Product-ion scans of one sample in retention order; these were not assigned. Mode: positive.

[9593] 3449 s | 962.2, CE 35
strong (>30%): 530.6 875.0 630.3 824.1 670.3 891.4 799.4 944.4 785.7
medium (5-30%): 570.4

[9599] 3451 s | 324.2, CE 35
strong (>30%): 268.1
weak (<5%): 212.1

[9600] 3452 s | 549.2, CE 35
strong (>30%): 531.2
medium (5-30%): 513.2 343.2 517.1 499.2 487.2 387.1 519.0 501.1 317.1 505.3 503.3 530.6
weak (<5%): 337.1 459.3 309.2 516.4 187.0 233.1 289.4 483.3 473.6 475.0 488.4 395.2 293.2 161.0

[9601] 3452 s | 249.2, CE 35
strong (>30%): 172.9 114.9
medium (5-30%): 231.0 116.8 174.9 100.8
weak (<5%): 193.0 221.1 203.0 225.6

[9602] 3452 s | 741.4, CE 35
strong (>30%): 723.3
medium (5-30%): 433.0 724.2 612.4 594.1 434.4 493.3 703.0 579.6 698.6 351.2 613.1 389.4 402.2 677.9
weak (<5%): 287.0 392.8 720.9 273.9 555.3

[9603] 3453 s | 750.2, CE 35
strong (>30%): 726.8 714.3 587.0 571.1 488.3 732.1 705.9 227.2
medium (5-30%): 491.6 734.3 558.3 743.7 427.2 378.0 624.2 382.3 696.2 691.0 664.3 538.1 514.0 518.6

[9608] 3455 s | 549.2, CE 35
strong (>30%): 531.2
medium (5-30%): 513.2 487.2 343.1 387.2 505.3 317.1 517.2 499.2 433.3 501.1
weak (<5%): 325.2 503.2 386.5 519.3 337.1 309.4 338.0 459.3 355.1 357.3 483.3 351.3

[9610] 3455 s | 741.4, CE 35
strong (>30%): 434.2 696.3 637.2 723.2 667.6 535.6 553.4
medium (5-30%): 725.5 285.3 594.3 491.5 712.3 694.9 446.1 612.2 323.5 557.6 521.2

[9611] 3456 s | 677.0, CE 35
strong (>30%): 571.3 629.8 645.4 658.9 633.3 549.1 410.6 636.0 437.3 634.5 545.4 595.5 578.1 659.6 615.0
medium (5-30%): 588.2 516.8 512.1 631.2 497.1 537.5 417.2 630.5 603.8 631.8

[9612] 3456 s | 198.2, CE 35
strong (>30%): 82.9 96.9 106.9 80.9 121.0 94.9 68.9 110.9 180.1 92.9 113.9
medium (5-30%): 100.0 152.0 125.0 128.1 66.8 85.9 78.9 135.0 156.1 124.1 109.0 163.1 71.9 156.9 70.9 181.0 154.0 138.0 142.1 170.1 123.1 96.0 109.9 138.9 198.1

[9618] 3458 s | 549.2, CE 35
strong (>30%): 531.1
medium (5-30%): 343.2 513.2 317.1 487.3 387.1 517.1 501.0 505.2 503.2 459.2 499.2
weak (<5%): 433.0 485.5 450.1 311.6 395.2 339.1 351.1 528.6 325.1

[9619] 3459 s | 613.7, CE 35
strong (>30%): 595.2 548.8 553.5 466.4 410.9 540.1
medium (5-30%): 455.2 555.2 573.0 498.3 571.4 443.3 324.0 379.9 343.1 585.1 433.3 496.4 568.2 177.1 369.4 452.3 387.4 570.1 336.5 251.2 415.1 546.2 232.1 446.9 578.2 440.0 577.1 545.0 596.2 245.1

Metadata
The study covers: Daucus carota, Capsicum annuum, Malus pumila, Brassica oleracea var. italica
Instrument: LTQ-FT (Thermo Fisher Scientific)
Sample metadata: isolate: KDRI2022_SE62_KP004; tissue: root; organism: Daucus carota
Study: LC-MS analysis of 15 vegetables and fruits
